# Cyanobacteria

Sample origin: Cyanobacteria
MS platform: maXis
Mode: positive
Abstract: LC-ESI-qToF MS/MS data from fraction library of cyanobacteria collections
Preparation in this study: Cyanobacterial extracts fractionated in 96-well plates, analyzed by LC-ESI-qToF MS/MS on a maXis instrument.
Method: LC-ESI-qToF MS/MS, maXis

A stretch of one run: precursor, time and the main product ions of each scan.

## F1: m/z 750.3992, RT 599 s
226.949[5],355.188[5],494.556[6],576.665[4],611.424[10],612.414[4],613.469[13],614.473[5],633.448[4],693.342[4],694.351[5],695.344[4],709.383[100],710.387[44],711.379[47],712.383[15],748.531[4],750.405[8]

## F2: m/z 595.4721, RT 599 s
97.062[35],125.131[33],142.938[32],143.084[34],157.101[28],239.159[28],252.876[29],253.265[28],256.966[31],259.236[36],273.218[53],275.207[31],289.230[31],296.334[28],298.316[100],325.868[28],326.357[29],477.361[32]

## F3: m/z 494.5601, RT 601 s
205.953[28],226.953[100],236.199[27],242.285[32],270.313[48],362.933[27],375.902[27],381.324[27],455.492[33],492.546[74]

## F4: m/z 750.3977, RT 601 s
189.160[3],220.134[4],320.860[4],355.182[7],361.271[6],611.424[8],693.345[8],694.347[5],695.364[4],701.395[4],709.002[4],709.382[100],710.387[37],711.379[52],712.388[25],713.389[3],748.398[3],750.407[9]

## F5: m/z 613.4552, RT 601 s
162.945[9],184.075[8],196.102[10],217.080[9],226.951[9],266.124[10],268.099[8],320.268[8],320.309[8],333.203[9],337.170[16],338.183[8],352.797[9],355.184[42],356.201[8],611.423[100],611.934[9],613.462[68]

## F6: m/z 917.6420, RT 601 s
226.950[100],229.167[64],308.910[55],340.296[45],347.119[49],362.927[53],539.317[52],546.356[45],551.720[47],571.259[54],591.264[45],627.143[45],629.373[47],632.353[51],700.647[44],724.557[46],770.956[47],835.281[46]

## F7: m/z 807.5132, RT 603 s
185.047[12],226.951[13],301.090[7],315.103[8],373.109[11],377.262[8],385.185[11],415.153[7],485.238[7],494.569[14],497.314[13],569.326[11],588.317[9],640.404[8],641.412[8],673.416[7],789.513[14],807.521[100]

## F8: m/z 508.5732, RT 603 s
240.262[7],270.306[6],306.903[6],359.999[9],371.160[7],403.399[7],406.478[7],416.178[6],440.280[9],443.338[6],449.052[6],468.409[6],471.104[8],474.325[7],505.315[9],506.557[4],508.577[100]

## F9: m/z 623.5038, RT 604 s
147.113[7],158.967[7],217.090[6],226.949[12],252.878[5],275.209[6],284.939[6],348.885[7],358.369[5],434.377[5],454.360[5],475.479[6],501.265[8],544.968[5],593.727[7],620.481[10],620.919[8],623.512[100]

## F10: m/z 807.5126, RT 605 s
158.963[12],185.043[12],301.083[12],333.200[11],373.103[20],378.273[13],385.181[14],425.223[12],497.309[27],498.309[20],569.325[32],570.331[12],583.348[13],639.402[15],671.472[13],697.448[11],721.440[12],807.523[100]

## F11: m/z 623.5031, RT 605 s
162.133[8],199.134[8],208.063[10],282.318[9],304.224[9],314.255[10],338.916[8],362.332[9],416.869[9],459.206[10],576.435[8],592.361[9],593.820[10],606.479[10],619.463[9],620.603[10],621.492[13],623.512[100]

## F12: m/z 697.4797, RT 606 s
158.967[10],175.909[9],205.083[10],309.297[8],312.304[8],362.922[8],413.268[8],425.201[11],426.240[8],430.916[10],546.275[8],551.096[9],566.890[9],594.499[9],626.328[9],630.465[12],639.457[9],697.487[100]

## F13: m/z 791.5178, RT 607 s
113.097[12],185.037[10],194.104[10],226.947[24],228.949[14],248.036[12],313.280[10],362.935[11],492.259[10],497.306[16],520.296[10],522.594[14],535.292[29],658.816[10],713.376[10],723.528[14],788.483[13],791.526[100]

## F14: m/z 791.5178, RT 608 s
198.977[6],226.951[15],243.947[6],263.131[6],334.248[6],466.539[6],497.311[12],498.311[9],535.284[8],535.326[6],569.331[9],591.024[6],608.577[6],634.882[6],750.407[7],777.548[6],789.411[8],791.530[100]

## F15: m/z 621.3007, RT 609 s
459.230[2],460.229[4],461.232[4],462.238[1],473.229[1],487.248[1],515.237[1],533.250[3],534.254[1],561.286[16],562.289[7],563.292[2],575.266[1],589.281[1],593.283[4],594.281[2],618.462[2],621.308[100]

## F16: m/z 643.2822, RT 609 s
137.132[7],173.054[6],184.883[6],210.921[6],226.948[6],250.176[6],308.894[6],320.863[6],396.722[6],413.216[6],492.883[6],527.201[7],573.509[8],585.541[8],599.420[8],615.274[10],641.548[8],643.288[100]

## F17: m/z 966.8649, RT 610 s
216.921[4],259.088[3],290.191[3],371.698[3],481.444[3],493.431[4],494.566[100],495.302[38],495.568[55],495.751[4],496.301[15],496.575[10],498.420[3],499.223[3],499.494[3],672.463[4],834.863[4],966.876[8]

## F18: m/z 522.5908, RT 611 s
142.936[1],184.886[1],225.176[1],244.993[1],268.298[1],269.308[1],282.706[1],284.328[1],320.864[1],388.855[1],472.887[1],481.706[1],506.451[1],517.269[1],519.717[1],520.377[1],520.578[2],522.597[100]

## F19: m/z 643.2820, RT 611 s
158.963[8],224.087[8],228.125[7],290.235[7],313.272[7],373.230[6],444.869[7],495.300[11],539.264[8],545.387[7],573.515[8],583.265[6],599.421[7],639.512[7],640.460[6],641.479[10],641.573[7],643.290[100]

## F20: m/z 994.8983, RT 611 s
180.116[6],192.097[7],206.078[7],226.949[19],311.155[5],354.896[6],387.903[5],429.369[6],430.910[13],488.496[6],521.488[6],522.595[100],523.602[43],524.601[12],525.623[7],739.589[7],792.539[7],792.595[6]

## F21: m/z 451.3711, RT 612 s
185.885[7],189.022[9],233.029[7],381.294[5],382.278[7],413.260[11],413.437[8],417.771[9],431.424[8],451.373[100]

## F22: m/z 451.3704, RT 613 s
180.979[3],188.980[4],196.977[4],197.108[3],271.234[3],318.989[3],329.133[3],381.253[2],381.293[11],382.295[5],403.201[3],407.790[3],412.971[3],413.258[2],415.759[4],427.192[4],449.327[3],451.374[100]

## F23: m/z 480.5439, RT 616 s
162.006[6],172.008[5],181.199[5],242.287[7],256.266[7],257.262[11],364.883[5],417.178[5],442.316[5],446.789[7],478.320[5],478.543[4],480.548[100]

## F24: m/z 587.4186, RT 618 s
190.134[23],235.143[31],259.139[27],280.230[24],292.003[25],295.223[23],301.072[24],335.229[33],363.921[23],363.947[25],381.290[23],383.282[24],400.751[24],572.459[23],584.388[25],584.497[38],585.492[84],587.418[100]

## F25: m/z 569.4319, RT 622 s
105.071[17],136.056[20],137.061[18],158.964[70],226.951[79],231.114[18],248.122[17],281.183[18],294.937[37],315.206[21],362.924[100],430.914[73],435.043[20],446.917[18],490.832[18],502.958[19],531.363[18],567.423[23]

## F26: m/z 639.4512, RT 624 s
137.056[5],226.948[9],241.084[5],254.238[6],301.070[5],358.125[5],359.131[7],370.004[5],501.239[5],569.436[100],570.442[62],571.445[10],572.440[7],572.485[6],606.377[6],620.409[7],635.447[5],639.455[15]

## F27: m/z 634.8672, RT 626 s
147.113[7],158.961[25],226.951[39],228.945[7],266.209[8],362.923[28],363.014[9],364.939[9],430.912[36],430.952[7],498.901[10],563.400[8],569.435[100],570.438[48],578.326[8],591.420[14],631.431[9],632.488[14]

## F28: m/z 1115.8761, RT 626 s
226.948[27],288.923[9],320.851[10],430.917[9],454.181[9],456.829[10],566.881[19],568.057[11],569.092[12],569.435[100],570.435[35],571.444[12],572.477[13],621.293[10],622.307[11],712.237[11],719.491[11],1056.660[10]

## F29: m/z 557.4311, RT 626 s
201.104[6],218.920[8],242.079[8],269.924[7],270.238[7],277.926[6],282.189[6],299.200[5],340.375[12],391.359[5],421.910[6],445.459[7],517.530[6],554.375[6],554.461[5],555.302[6],555.338[10],557.435[100]

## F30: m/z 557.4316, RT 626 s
189.117[5],226.951[5],227.253[6],288.918[6],328.252[6],421.787[6],441.335[5],488.780[6],498.882[5],505.286[5],540.583[6],554.368[5],554.595[5],554.842[6],555.339[6],555.581[8],555.849[6],557.435[100]

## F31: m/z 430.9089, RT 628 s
109.099[6],142.121[6],158.965[27],201.020[6],226.952[100],252.875[7],260.025[6],292.958[6],319.002[7],319.126[7],319.236[9],320.860[6],332.298[7],338.875[5],361.020[6],362.933[15],393.210[7],428.334[6]

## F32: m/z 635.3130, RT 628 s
158.962[84],226.951[63],280.185[23],294.933[28],362.927[55],430.919[67],462.240[24],466.525[26],498.899[39],533.309[29],561.287[100],562.289[78],563.303[37],567.325[24],569.435[50],570.434[28],633.428[40],633.475[37]

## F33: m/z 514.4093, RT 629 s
128.953[53],158.965[81],177.136[46],215.183[47],226.955[46],239.945[46],243.937[55],245.944[44],260.243[47],261.136[47],270.286[48],381.304[100],388.857[44],395.126[45],445.294[65],473.706[59],491.303[45],511.546[46]

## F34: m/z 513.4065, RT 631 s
112.126[4],158.965[4],226.950[8],242.926[8],255.920[5],306.893[13],400.903[4],471.101[5],482.802[4],489.816[6],510.323[7],510.553[6],510.594[11],510.825[4],511.319[4],511.585[5],511.815[4],513.412[100]

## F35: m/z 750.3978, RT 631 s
226.954[8],268.963[5],345.232[6],494.557[5],498.920[5],693.355[8],695.345[5],696.359[5],709.380[100],710.386[46],711.378[57],711.571[5],712.376[23],713.376[9],746.846[6],747.847[5],748.539[5],750.402[11]

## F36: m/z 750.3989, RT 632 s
147.119[4],158.962[5],226.949[8],334.072[4],335.255[5],430.919[5],682.494[4],695.359[5],696.371[5],709.386[100],710.385[52],711.384[51],711.498[4],712.389[18],746.498[11],747.856[4],748.531[11],750.401[6]

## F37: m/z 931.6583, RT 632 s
158.963[75],226.952[55],230.075[34],358.148[34],362.934[41],446.871[34],456.837[61],466.539[100],488.876[34],522.589[47],535.330[34],593.279[34],659.490[34],698.357[41],720.105[34],796.781[51],857.830[35],864.536[34]

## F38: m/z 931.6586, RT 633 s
208.051[54],226.952[100],227.954[51],242.921[66],252.882[49],362.928[55],375.299[52],388.851[92],420.888[52],431.913[60],457.834[61],480.546[73],592.811[48],659.505[58],737.453[58],843.570[58],864.565[49],928.650[49]

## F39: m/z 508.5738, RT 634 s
142.941[42],143.935[42],226.952[41],238.243[44],256.264[47],256.300[68],265.785[43],301.181[45],306.893[100],352.811[51],382.404[47],394.814[45],406.812[48],437.174[44],461.154[42],474.777[68],504.811[46],505.034[43]

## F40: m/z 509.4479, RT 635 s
142.937[2],158.962[3],185.888[1],226.947[2],256.267[2],256.297[2],284.288[1],304.891[1],306.894[1],425.397[1],435.481[1],454.797[1],475.878[1],493.484[1],499.498[1],506.479[2],507.572[2],509.455[100]

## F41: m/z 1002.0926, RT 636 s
158.967[11],226.952[13],388.858[15],456.838[12],494.565[43],495.568[18],515.903[9],522.597[100],523.604[42],524.604[10],596.495[9],829.270[13],868.352[9],881.735[9],931.674[22],932.761[13],933.679[23],999.040[9]

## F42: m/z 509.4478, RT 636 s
142.938[2],226.943[1],254.278[1],256.265[2],257.275[1],306.041[1],306.898[1],343.893[1],453.786[1],465.384[1],467.343[1],471.790[1],492.559[1],492.598[1],502.958[1],506.554[1],507.339[1],509.452[100]

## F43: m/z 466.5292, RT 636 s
92.979[2],158.959[2],214.213[2],214.252[2],226.955[2],239.167[2],242.280[3],243.283[2],247.801[2],270.274[2],270.307[3],314.808[2],352.800[1],375.794[2],463.277[2],466.533[100]

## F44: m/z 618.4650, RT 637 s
168.104[9],184.887[9],291.180[9],322.232[12],352.813[10],359.235[10],361.233[10],363.275[10],421.333[11],434.340[11],473.240[9],561.277[10],562.275[11],565.280[11],599.520[9],615.459[25],616.455[41],618.465[100]

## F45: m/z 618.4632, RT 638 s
121.056[8],180.058[7],205.079[11],226.953[8],316.204[8],320.252[14],331.218[13],334.276[7],392.268[9],409.312[9],421.313[10],431.187[8],439.067[8],504.512[8],582.776[8],615.455[27],616.450[22],618.466[100]

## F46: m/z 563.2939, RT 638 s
158.963[17],226.951[34],362.928[18],430.910[22],435.254[15],447.210[10],461.239[13],462.234[11],517.250[9],523.287[18],526.825[9],534.274[9],535.269[28],536.305[10],537.316[13],560.493[13],561.404[11],563.295[100]

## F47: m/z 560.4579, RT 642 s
142.933[3],142.949[6],162.051[4],180.987[4],181.076[3],260.914[4],306.892[3],312.870[4],507.267[6],516.241[4],523.276[11],535.263[3],542.458[5],556.852[4],557.452[4],558.416[4],558.451[5],560.465[100]

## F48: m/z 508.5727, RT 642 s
142.939[14],185.123[3],206.189[3],230.947[3],238.214[3],238.897[3],256.306[3],270.312[3],285.298[5],306.893[7],371.049[3],427.950[3],499.373[4],505.382[5],506.485[3],506.563[7],506.698[3],508.579[100]

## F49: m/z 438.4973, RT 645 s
133.098[6],184.897[7],214.249[5],242.055[5],243.283[6],255.105[5],301.211[5],321.872[7],371.163[10],438.501[100]

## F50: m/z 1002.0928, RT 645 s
226.951[25],458.831[8],480.344[10],494.563[47],495.569[26],519.576[14],522.599[100],523.599[65],524.597[19],524.819[10],658.808[8],787.303[8],872.804[8],879.326[8],931.669[14],932.691[11],999.652[8],1000.457[8]

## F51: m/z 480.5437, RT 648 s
158.163[3],213.795[2],226.953[3],228.236[3],228.266[4],233.939[2],256.265[3],256.301[4],270.318[2],284.301[3],298.936[3],311.348[2],312.327[2],441.301[3],442.298[4],445.247[3],478.250[2],480.549[100]

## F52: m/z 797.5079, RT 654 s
167.871[2],198.981[2],203.056[3],252.876[2],320.861[4],335.268[2],430.908[3],441.303[3],447.915[2],519.291[21],520.295[4],521.297[2],592.814[3],660.797[2],733.494[2],793.525[2],795.604[3],797.513[100]

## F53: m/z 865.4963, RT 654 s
226.948[26],279.194[7],320.859[11],466.530[9],498.888[7],519.288[24],520.300[10],555.306[9],561.288[8],561.490[7],636.467[7],663.815[7],796.844[9],797.511[100],798.510[74],799.530[11],819.498[12],820.514[8]

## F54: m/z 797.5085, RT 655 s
137.136[1],185.039[1],226.948[2],252.877[1],261.220[1],320.859[1],335.260[2],336.256[1],441.292[2],497.311[1],519.291[19],520.296[6],521.295[1],524.831[2],592.807[1],787.086[1],794.520[2],797.516[100]

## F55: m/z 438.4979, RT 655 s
186.214[2],189.164[2],214.255[2],232.101[2],232.905[2],242.283[5],243.288[2],258.086[2],286.127[2],287.747[2],298.340[2],314.184[2],315.166[2],322.867[2],339.160[2],397.221[2],435.331[2],438.501[100]

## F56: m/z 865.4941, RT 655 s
218.921[8],226.952[20],252.884[8],299.070[9],362.921[9],441.289[8],519.292[20],520.303[11],566.899[8],598.367[8],797.514[100],797.636[10],797.734[8],798.517[37],799.523[21],800.520[8],845.731[8],863.653[12]

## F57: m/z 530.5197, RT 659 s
90.974[11],145.102[11],158.964[17],173.132[12],197.117[11],215.942[9],226.951[48],277.161[9],352.370[14],362.934[12],392.933[10],396.999[13],496.810[9],509.467[9],521.369[10],528.529[9],528.557[11],530.527[100]

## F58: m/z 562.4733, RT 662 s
111.121[3],158.964[9],226.950[12],294.938[6],330.838[3],336.921[3],362.925[14],430.913[7],431.424[3],433.199[3],490.494[3],498.906[4],559.393[4],559.445[6],559.522[4],560.383[6],560.500[30],562.478[100]

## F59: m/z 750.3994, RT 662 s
226.948[9],268.090[7],278.292[7],362.929[8],401.234[6],447.386[7],476.316[6],588.568[6],592.796[6],685.432[9],693.345[10],709.381[100],710.383[53],711.378[88],712.379[32],746.504[6],746.845[12],750.401[8]

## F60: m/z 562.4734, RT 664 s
142.937[10],146.115[6],158.961[27],226.951[34],273.261[5],279.196[5],294.937[8],296.329[7],297.313[6],336.972[6],362.926[27],430.911[26],525.294[6],559.370[14],559.463[6],560.385[8],560.502[43],562.480[100]

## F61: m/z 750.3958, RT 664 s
215.056[5],226.948[11],227.112[6],243.937[5],275.195[5],313.271[6],318.872[7],495.576[8],498.910[5],586.542[8],663.714[5],693.345[10],695.351[8],709.379[100],710.381[32],711.376[56],712.383[13],746.846[12]

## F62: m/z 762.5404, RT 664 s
218.929[7],224.973[8],226.951[8],284.290[8],348.283[9],352.911[10],362.928[8],416.202[8],430.915[11],467.310[8],481.545[8],494.581[9],522.597[15],556.110[7],562.908[7],758.834[10],760.486[8],762.543[100]

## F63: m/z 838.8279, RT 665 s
136.046[10],158.963[27],226.951[100],256.984[8],271.209[8],362.926[19],430.911[28],498.894[11],566.887[40],632.473[10],634.882[18],702.859[37],770.859[16],771.487[11],771.578[10],835.556[56],836.323[8],836.556[42]

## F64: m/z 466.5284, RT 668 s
111.126[2],226.948[9],227.958[2],236.052[2],346.137[2],381.230[2],423.169[2],428.306[2],430.911[3],433.699[2],449.386[2],449.813[2],461.359[2],463.299[2],463.365[2],463.542[2],464.504[4],466.530[100]

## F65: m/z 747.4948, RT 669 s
148.975[7],158.962[8],164.918[7],180.168[7],226.951[19],268.846[10],416.342[8],430.912[9],495.289[10],496.291[10],524.826[7],658.400[7],709.377[100],710.379[66],711.374[31],712.378[9],745.571[13],747.496[76]

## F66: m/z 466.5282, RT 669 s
125.135[5],158.962[3],198.982[3],226.950[3],227.949[2],242.283[2],250.041[3],256.260[6],313.240[4],326.881[3],336.764[3],449.191[3],463.359[2],463.434[3],464.507[5],464.837[3],466.534[100]

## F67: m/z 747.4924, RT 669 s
200.953[12],202.097[7],209.080[10],226.950[12],314.312[8],383.096[7],466.387[9],494.277[7],495.306[14],497.306[9],709.237[9],709.379[100],710.379[96],711.381[42],711.460[11],712.386[8],745.479[9],747.502[80]

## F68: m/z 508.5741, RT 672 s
55.898[2],158.961[2],254.285[2],256.263[3],298.309[2],298.340[2],394.876[2],439.141[3],441.293[3],471.105[3],489.926[2],490.460[2],490.530[2],495.227[2],506.445[3],506.522[2],506.564[5],508.579[100]

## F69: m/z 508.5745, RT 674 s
97.099[2],130.120[2],130.140[2],230.074[4],242.280[2],252.887[2],256.295[4],257.269[3],271.316[4],315.201[2],315.225[2],371.164[2],428.955[2],471.351[2],505.229[2],505.359[2],506.549[2],508.579[100]

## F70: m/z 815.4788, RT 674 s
185.045[4],285.243[4],299.065[4],469.274[19],470.282[6],509.271[3],519.293[5],522.585[3],566.891[3],747.499[100],747.623[3],748.503[54],749.508[16],769.482[8],770.483[3],811.545[3],813.573[3],815.488[4]

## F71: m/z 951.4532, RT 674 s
158.965[14],164.919[9],226.948[16],270.975[11],299.062[10],446.435[9],469.273[15],509.263[13],519.285[16],522.607[9],560.263[14],747.498[100],748.505[52],749.504[9],769.471[10],770.474[15],905.456[37],906.460[14]

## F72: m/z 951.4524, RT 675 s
158.966[9],226.952[33],412.165[9],438.524[9],441.303[10],442.303[11],469.288[24],509.270[16],519.294[9],520.304[12],747.505[100],748.504[35],749.513[20],750.608[8],769.479[11],905.448[33],906.453[8],907.457[9]

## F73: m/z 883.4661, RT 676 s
226.950[5],285.237[4],294.944[5],362.932[4],438.524[4],447.287[5],469.273[7],519.290[5],522.599[4],655.263[4],661.115[4],747.503[100],747.998[4],748.502[28],749.507[14],750.521[4],837.482[5],881.588[4]

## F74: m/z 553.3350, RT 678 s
121.102[3],243.204[3],254.289[3],260.238[3],261.239[3],352.900[4],368.312[4],441.213[11],497.279[100],498.281[38],499.281[6],518.839[3],532.044[2],532.467[5],533.470[5],550.624[4],551.346[2],551.418[3]
